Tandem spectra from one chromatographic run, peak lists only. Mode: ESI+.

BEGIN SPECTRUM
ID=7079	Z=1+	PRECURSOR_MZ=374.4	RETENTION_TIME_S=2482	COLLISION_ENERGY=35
mz	INTENSITY
122.1	5
326.4	100
338.5	5
356.5	45
END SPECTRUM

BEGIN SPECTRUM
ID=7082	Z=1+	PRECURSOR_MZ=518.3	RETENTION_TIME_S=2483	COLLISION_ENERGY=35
mz	INTENSITY
184.1	29
500.4	100
END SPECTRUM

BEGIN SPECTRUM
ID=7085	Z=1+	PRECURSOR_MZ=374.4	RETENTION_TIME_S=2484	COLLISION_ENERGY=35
mz	INTENSITY
122.0	5
326.4	100
338.5	6
356.4	51
END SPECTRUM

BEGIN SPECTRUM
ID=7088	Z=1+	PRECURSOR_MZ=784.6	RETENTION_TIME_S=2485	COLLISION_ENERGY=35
mz	INTENSITY
319.2	17
387.4	22
502.4	41
504.5	14
522.5	14
569.7	14
600.5	14
642.6	74
643.6	100
714.3	13
720.9	34
721.8	14
723.6	28
724.5	89
725.4	59
740.7	16
741.5	13
766.5	59
END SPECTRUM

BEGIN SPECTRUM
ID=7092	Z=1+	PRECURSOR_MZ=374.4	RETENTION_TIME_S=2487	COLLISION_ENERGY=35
mz	INTENSITY
122.0	6
326.5	100
338.5	6
356.5	47
END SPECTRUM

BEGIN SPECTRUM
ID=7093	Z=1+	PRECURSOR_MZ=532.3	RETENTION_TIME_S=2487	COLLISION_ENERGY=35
mz	INTENSITY
243.3	6
261.2	15
335.4	11
353.3	100
497.3	23
514.1	16
515.0	36
END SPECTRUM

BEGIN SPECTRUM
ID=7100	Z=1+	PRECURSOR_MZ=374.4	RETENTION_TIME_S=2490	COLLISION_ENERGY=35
mz	INTENSITY
122.1	5
326.4	100
338.7	5
356.5	52
END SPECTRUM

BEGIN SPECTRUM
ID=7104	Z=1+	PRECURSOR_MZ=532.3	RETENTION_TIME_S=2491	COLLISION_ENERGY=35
mz	INTENSITY
243.3	7
261.3	19
335.3	16
352.8	10
353.4	100
369.3	4
387.4	9
405.4	13
423.2	13
497.3	30
513.4	4
514.2	15
514.9	37
END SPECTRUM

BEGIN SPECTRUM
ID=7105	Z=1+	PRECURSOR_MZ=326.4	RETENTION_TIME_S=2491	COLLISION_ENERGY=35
mz	INTENSITY
184.3	5
186.3	100
END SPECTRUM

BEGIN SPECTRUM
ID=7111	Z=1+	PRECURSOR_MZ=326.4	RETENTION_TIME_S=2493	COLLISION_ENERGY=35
mz	INTENSITY
186.3	100
308.3	5
309.2	4
END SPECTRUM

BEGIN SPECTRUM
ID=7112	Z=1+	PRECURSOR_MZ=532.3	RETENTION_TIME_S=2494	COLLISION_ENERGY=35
mz	INTENSITY
243.2	10
260.8	5
261.5	13
327.3	5
335.4	11
351.4	8
353.3	100
369.3	19
384.3	6
387.4	25
405.4	32
423.3	29
487.2	7
497.2	56
514.6	57
515.3	9
END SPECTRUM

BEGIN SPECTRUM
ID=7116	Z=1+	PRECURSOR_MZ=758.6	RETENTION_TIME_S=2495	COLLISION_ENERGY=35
mz	INTENSITY
349.5	15
457.1	16
478.2	19
479.5	47
496.5	44
497.5	38
502.8	44
503.5	32
504.6	39
520.1	14
587.3	19
588.3	17
616.8	100
618.5	53
675.1	14
726.5	19
741.4	42
742.5	26
END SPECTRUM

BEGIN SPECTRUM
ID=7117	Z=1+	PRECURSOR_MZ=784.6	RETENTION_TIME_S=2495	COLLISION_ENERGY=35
mz	INTENSITY
386.5	13
387.4	20
502.4	33
522.4	29
600.6	11
607.8	10
608.6	17
612.0	18
641.9	29
642.9	15
643.6	100
686.5	14
721.6	13
723.3	11
724.4	48
725.3	42
740.9	13
765.8	11
END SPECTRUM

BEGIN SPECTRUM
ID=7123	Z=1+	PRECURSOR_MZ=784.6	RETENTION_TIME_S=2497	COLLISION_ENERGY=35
mz	INTENSITY
387.4	9
460.8	13
502.7	25
520.2	9
528.4	11
582.8	8
600.5	19
608.5	14
641.5	12
642.4	42
643.5	78
721.5	17
723.4	11
724.4	100
725.7	15
739.6	9
765.7	10
766.6	41
END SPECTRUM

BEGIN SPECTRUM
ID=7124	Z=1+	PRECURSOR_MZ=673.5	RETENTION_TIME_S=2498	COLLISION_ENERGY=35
mz	INTENSITY
319.5	5
419.3	5
425.5	10
483.3	11
493.5	6
509.6	6
557.6	6
574.9	10
575.6	100
585.1	7
614.8	11
615.5	20
626.9	5
627.7	6
641.3	9
651.4	5
655.4	98
671.6	6
END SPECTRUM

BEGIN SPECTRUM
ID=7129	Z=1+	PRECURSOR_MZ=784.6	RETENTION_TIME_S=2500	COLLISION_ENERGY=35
mz	INTENSITY
387.5	13
502.4	19
504.5	13
522.4	12
607.9	10
608.7	22
641.7	19
642.7	29
643.6	100
668.7	8
685.8	8
686.6	11
698.9	8
721.7	20
724.4	82
725.4	25
765.6	11
766.7	28
END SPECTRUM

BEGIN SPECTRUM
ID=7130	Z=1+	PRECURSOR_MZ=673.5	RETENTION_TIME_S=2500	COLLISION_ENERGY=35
mz	INTENSITY
279.4	5
465.1	4
541.1	5
575.5	100
581.3	6
587.6	7
613.5	4
615.1	22
615.8	8
629.6	4
637.7	5
641.3	4
655.1	58
END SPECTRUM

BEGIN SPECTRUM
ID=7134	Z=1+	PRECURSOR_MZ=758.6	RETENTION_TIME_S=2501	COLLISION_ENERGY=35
mz	INTENSITY
479.0	58
487.7	16
496.3	70
497.6	48
502.7	100
503.5	61
504.6	23
520.3	19
521.5	23
576.7	34
587.6	38
616.6	26
617.6	34
618.9	95
627.5	19
633.5	20
740.4	16
741.7	51
END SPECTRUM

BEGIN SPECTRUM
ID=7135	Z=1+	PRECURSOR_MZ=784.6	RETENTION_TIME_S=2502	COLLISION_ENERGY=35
mz	INTENSITY
366.6	12
387.5	22
502.5	39
504.6	23
520.6	33
578.6	14
601.5	13
607.6	12
608.6	72
625.4	11
642.9	56
643.6	100
649.6	11
724.4	78
725.5	47
741.3	19
752.4	11
766.3	50
END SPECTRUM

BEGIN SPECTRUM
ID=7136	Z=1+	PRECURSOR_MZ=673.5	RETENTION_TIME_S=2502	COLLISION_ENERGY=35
mz	INTENSITY
311.3	5
368.1	5
385.6	6
417.2	6
425.4	8
439.2	5
445.5	5
449.1	5
543.3	7
565.9	7
575.5	100
599.4	5
615.6	34
623.5	5
637.2	5
641.1	6
654.6	5
655.4	48
END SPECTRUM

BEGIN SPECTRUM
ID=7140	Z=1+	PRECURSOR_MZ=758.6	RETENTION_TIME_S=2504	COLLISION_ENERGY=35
mz	INTENSITY
363.1	30
478.6	43
479.5	20
497.5	89
502.7	53
503.5	100
504.4	29
604.1	31
616.9	49
617.6	68
618.6	41
632.0	29
671.4	31
717.3	34
719.4	29
726.4	26
741.6	78
750.6	24
END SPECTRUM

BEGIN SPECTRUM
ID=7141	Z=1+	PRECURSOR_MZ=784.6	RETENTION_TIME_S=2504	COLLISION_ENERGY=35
mz	INTENSITY
387.4	20
461.3	18
502.6	11
504.4	10
520.6	11
574.7	8
601.4	8
607.1	10
607.7	16
608.5	14
641.5	16
642.6	47
643.6	56
644.8	8
724.4	100
725.3	21
741.0	12
766.5	46
END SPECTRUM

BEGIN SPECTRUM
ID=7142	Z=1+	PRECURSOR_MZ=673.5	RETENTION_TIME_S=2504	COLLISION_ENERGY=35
mz	INTENSITY
311.3	5
371.4	6
409.5	4
411.4	6
425.2	6
425.9	4
477.4	4
539.6	5
544.9	5
567.4	5
571.4	4
575.5	100
599.3	7
615.1	12
615.7	6
627.2	7
654.0	6
655.3	60
END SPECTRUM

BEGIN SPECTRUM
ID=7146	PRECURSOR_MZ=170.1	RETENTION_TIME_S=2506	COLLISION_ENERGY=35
mz	INTENSITY
92.0	100
92.9	16
143.1	10
152.1	6
153.1	18
155.1	7
170.1	25
END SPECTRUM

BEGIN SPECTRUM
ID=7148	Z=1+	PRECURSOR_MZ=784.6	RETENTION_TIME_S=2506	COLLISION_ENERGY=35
mz	INTENSITY
386.4	12
387.6	11
461.4	13
502.5	13
504.5	14
600.7	14
601.6	15
608.4	17
642.4	40
643.6	100
685.6	11
686.6	10
721.3	16
723.8	12
724.5	81
725.4	39
738.4	15
766.4	25
END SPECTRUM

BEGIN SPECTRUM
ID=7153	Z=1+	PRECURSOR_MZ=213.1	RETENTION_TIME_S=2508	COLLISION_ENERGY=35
mz	INTENSITY
181.1	100
END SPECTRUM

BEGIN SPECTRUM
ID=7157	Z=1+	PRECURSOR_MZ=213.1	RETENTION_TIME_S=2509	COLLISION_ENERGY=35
mz	INTENSITY
181.1	100
END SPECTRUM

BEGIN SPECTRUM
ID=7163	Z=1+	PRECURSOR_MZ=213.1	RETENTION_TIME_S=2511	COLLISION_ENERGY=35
mz	INTENSITY
181.1	100
END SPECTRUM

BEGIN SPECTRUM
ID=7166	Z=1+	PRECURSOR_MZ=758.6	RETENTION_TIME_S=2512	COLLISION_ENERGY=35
mz	INTENSITY
288.3	27
353.1	23
367.0	21
479.4	63
496.5	82
497.5	88
503.2	99
504.3	87
528.7	24
545.3	35
566.3	23
577.6	22
616.7	29
617.6	36
618.6	100
644.5	23
741.6	45
742.6	33
END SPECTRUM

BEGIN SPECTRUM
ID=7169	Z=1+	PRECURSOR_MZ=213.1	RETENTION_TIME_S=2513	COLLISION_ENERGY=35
mz	INTENSITY
181.2	100
END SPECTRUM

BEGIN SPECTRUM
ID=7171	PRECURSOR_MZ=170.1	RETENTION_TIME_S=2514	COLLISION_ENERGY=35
mz	INTENSITY
92.0	100
93.0	16
128.1	8
143.1	12
152.0	9
153.1	23
155.1	7
170.1	25
END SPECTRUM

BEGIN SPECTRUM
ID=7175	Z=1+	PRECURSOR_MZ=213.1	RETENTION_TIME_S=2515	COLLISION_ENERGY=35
mz	INTENSITY
181.1	100
END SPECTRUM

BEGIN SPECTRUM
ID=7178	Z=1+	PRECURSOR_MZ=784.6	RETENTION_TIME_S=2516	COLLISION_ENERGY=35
mz	INTENSITY
386.4	12
387.4	30
438.5	10
461.5	12
502.5	29
504.5	33
522.5	15
600.8	11
601.6	17
641.2	14
642.4	66
643.6	100
686.4	22
724.6	78
725.7	37
738.3	10
741.5	19
766.4	33
END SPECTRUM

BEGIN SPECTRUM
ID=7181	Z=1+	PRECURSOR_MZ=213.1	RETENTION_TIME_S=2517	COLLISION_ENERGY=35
mz	INTENSITY
181.1	100
END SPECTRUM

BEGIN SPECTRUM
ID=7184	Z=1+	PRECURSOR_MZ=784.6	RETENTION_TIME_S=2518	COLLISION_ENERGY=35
mz	INTENSITY
386.1	10
387.5	10
502.6	26
504.5	17
506.7	14
520.5	21
522.4	11
599.8	10
641.9	12
642.9	38
643.7	100
686.8	14
703.3	9
724.4	65
725.5	45
740.6	9
760.8	9
766.4	25
END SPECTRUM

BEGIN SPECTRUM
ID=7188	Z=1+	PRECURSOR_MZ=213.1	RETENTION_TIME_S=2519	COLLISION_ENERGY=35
mz	INTENSITY
181.1	100
END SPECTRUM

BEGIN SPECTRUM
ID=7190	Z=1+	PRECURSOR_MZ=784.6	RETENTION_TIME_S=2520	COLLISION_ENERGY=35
mz	INTENSITY
387.3	43
461.4	23
502.5	23
504.6	20
505.4	11
522.6	24
589.6	15
600.5	15
641.6	19
642.6	58
643.6	100
686.4	14
724.0	55
724.6	92
725.5	31
740.0	12
741.5	15
766.4	50
END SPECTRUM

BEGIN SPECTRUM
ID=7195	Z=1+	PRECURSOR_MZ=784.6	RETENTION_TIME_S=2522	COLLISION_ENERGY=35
mz	INTENSITY
385.6	18
386.6	11
387.4	10
404.8	9
502.4	15
504.6	13
520.5	12
528.3	11
642.5	35
643.5	100
686.8	11
724.4	94
725.4	65
738.1	11
739.7	13
740.7	19
766.0	24
766.7	13
END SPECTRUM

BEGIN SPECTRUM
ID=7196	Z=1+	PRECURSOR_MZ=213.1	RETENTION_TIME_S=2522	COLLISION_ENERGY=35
mz	INTENSITY
181.1	100
END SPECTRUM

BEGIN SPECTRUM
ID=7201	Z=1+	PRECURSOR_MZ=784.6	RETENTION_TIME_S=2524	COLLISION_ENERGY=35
mz	INTENSITY
385.7	8
387.3	14
502.6	15
504.3	14
520.5	14
522.6	11
600.3	25
605.5	8
636.9	6
641.2	12
641.8	7
642.5	35
643.7	95
723.4	11
724.4	100
725.5	20
741.5	19
765.7	6
END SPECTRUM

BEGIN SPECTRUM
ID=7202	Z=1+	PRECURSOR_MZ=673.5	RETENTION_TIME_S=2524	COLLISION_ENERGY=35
mz	INTENSITY
237.3	6
287.3	5
327.5	7
425.4	6
435.4	9
437.5	5
522.4	5
571.3	9
575.6	100
584.7	6
613.3	11
615.5	13
629.5	13
637.6	7
640.5	5
653.7	13
654.8	9
655.5	38
END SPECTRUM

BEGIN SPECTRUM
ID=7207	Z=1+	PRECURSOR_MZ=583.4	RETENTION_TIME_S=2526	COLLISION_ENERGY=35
mz	INTENSITY
221.1	12
377.4	4
385.4	4
399.5	5
425.4	11
477.4	5
491.5	100
565.6	14
END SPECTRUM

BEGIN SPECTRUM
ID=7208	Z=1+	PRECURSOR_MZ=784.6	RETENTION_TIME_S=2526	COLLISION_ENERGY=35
mz	INTENSITY
386.3	14
387.5	13
456.0	9
502.5	22
504.5	23
520.6	10
522.5	14
601.8	22
642.1	52
642.9	36
643.6	87
649.3	8
721.0	9
723.7	35
724.5	100
725.5	34
766.5	32
767.7	8
END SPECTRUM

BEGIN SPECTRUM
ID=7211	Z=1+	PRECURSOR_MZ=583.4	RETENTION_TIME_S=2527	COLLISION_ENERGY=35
mz	INTENSITY
221.2	13
377.4	4
399.4	5
425.4	10
477.5	5
491.4	100
565.5	17
END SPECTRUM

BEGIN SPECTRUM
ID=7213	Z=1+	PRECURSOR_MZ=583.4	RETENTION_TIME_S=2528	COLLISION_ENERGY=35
mz	INTENSITY
221.3	23
222.3	9
235.2	6
247.2	6
375.4	6
377.4	16
378.4	10
385.4	7
399.4	6
425.4	13
426.4	10
430.3	6
477.5	9
478.5	8
491.4	83
492.4	100
565.5	36
566.5	40
END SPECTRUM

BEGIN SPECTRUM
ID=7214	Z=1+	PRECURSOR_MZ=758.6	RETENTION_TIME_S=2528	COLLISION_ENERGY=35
mz	INTENSITY
351.7	31
461.5	22
478.4	50
479.5	54
496.4	47
497.3	100
503.2	82
521.6	32
597.5	19
616.5	28
617.5	34
618.6	70
619.6	23
655.6	32
718.4	27
737.0	19
741.7	65
742.5	35
END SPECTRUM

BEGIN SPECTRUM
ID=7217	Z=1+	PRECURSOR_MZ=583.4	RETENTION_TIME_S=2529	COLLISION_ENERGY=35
mz	INTENSITY
221.2	14
377.3	4
385.3	5
399.4	6
425.4	10
477.4	4
491.4	100
565.5	17
END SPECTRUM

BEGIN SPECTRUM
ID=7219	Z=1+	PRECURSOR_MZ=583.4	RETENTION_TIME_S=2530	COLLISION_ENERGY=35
mz	INTENSITY
221.1	14
222.2	5
377.3	4
378.3	5
386.4	5
425.3	6
426.4	11
477.6	4
478.4	4
491.5	36
492.4	100
565.7	12
566.5	23
END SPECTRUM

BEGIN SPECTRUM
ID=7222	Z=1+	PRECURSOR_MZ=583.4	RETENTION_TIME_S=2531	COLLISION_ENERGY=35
mz	INTENSITY
221.2	14
385.5	5
399.4	6
425.4	10
477.4	5
491.4	100
492.4	16
565.4	11
566.6	5
END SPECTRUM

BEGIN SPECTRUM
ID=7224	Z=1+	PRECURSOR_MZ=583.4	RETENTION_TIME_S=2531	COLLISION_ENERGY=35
mz	INTENSITY
207.2	5
209.1	5
221.1	20
222.2	6
235.2	4
375.5	5
377.4	11
378.4	5
385.4	6
425.4	11
426.4	11
477.4	6
478.5	7
491.5	65
492.5	100
509.4	4
565.5	28
566.5	31
END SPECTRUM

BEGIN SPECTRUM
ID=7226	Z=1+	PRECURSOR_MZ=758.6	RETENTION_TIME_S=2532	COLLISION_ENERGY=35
mz	INTENSITY
476.2	25
478.4	33
479.5	31
496.3	59
497.5	51
502.0	45
502.8	38
503.6	75
504.6	70
576.4	24
616.7	39
618.7	57
623.5	23
647.4	42
661.9	79
698.3	24
700.2	29
742.4	100
END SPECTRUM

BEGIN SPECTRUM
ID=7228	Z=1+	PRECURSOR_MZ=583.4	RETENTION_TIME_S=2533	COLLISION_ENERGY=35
mz	INTENSITY
209.3	4
221.3	13
377.4	5
399.5	4
425.4	14
477.5	5
491.4	100
492.5	18
565.5	14
566.6	5
END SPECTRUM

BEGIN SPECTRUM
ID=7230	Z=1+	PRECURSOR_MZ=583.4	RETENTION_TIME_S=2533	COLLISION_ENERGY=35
mz	INTENSITY
209.2	5
221.1	19
222.2	5
359.3	4
377.4	9
378.3	5
386.5	4
400.4	5
425.5	10
426.6	9
430.5	4
477.4	4
478.4	5
491.5	57
492.5	100
565.5	22
566.5	24
END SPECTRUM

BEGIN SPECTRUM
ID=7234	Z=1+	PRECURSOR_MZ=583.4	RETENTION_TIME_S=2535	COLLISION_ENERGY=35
mz	INTENSITY
221.1	15
385.3	5
399.4	6
425.4	10
477.4	6
491.5	100
492.5	20
565.5	11
566.5	6
END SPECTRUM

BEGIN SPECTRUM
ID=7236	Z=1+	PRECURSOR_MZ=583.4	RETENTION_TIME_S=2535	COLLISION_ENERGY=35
mz	INTENSITY
207.3	5
209.3	5
221.2	16
222.2	7
376.4	4
377.4	10
378.4	6
400.5	5
425.5	9
426.4	12
477.5	5
478.5	6
491.5	54
492.4	100
509.4	5
548.5	7
565.5	18
566.5	29
END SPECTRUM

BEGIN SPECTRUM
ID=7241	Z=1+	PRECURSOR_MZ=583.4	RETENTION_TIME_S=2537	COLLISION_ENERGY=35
mz	INTENSITY
221.2	11
385.5	6
399.3	5
425.4	10
477.5	4
491.4	100
565.5	13
END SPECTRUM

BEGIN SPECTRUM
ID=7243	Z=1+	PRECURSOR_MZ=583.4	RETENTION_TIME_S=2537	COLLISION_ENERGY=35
mz	INTENSITY
207.3	5
209.3	6
221.2	22
222.3	7
235.3	6
375.3	7
377.3	9
378.4	7
385.5	5
399.4	5
425.5	12
426.5	8
477.4	6
478.5	7
491.5	71
492.5	100
565.5	29
566.5	31
END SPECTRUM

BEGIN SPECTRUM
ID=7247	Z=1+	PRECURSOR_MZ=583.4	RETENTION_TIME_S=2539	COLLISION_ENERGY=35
mz	INTENSITY
221.1	15
377.4	5
385.4	4
399.4	5
425.4	12
477.4	6
491.5	100
565.4	16
END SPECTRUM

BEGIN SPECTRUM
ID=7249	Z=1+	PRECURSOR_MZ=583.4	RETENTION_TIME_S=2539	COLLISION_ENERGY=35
mz	INTENSITY
221.2	17
222.2	8
377.4	4
378.4	4
400.4	4
425.4	8
426.4	8
477.4	5
478.5	5
491.4	42
492.4	100
565.4	15
566.4	21
END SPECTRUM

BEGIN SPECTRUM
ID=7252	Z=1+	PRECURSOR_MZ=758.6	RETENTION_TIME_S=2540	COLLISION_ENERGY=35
mz	INTENSITY
433.3	23
479.5	55
496.4	100
502.4	90
569.6	38
579.3	24
600.4	22
615.8	24
616.6	26
617.5	72
655.2	26
659.6	30
711.5	30
723.4	68
738.3	26
739.3	68
740.2	39
741.0	38
END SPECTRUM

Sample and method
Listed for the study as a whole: Medicago truncatula, blank sample
Instrument: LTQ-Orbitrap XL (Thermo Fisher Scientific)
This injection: organism: Medicago truncatula; tissue: shoot; cultivar: Jemalong A17
Data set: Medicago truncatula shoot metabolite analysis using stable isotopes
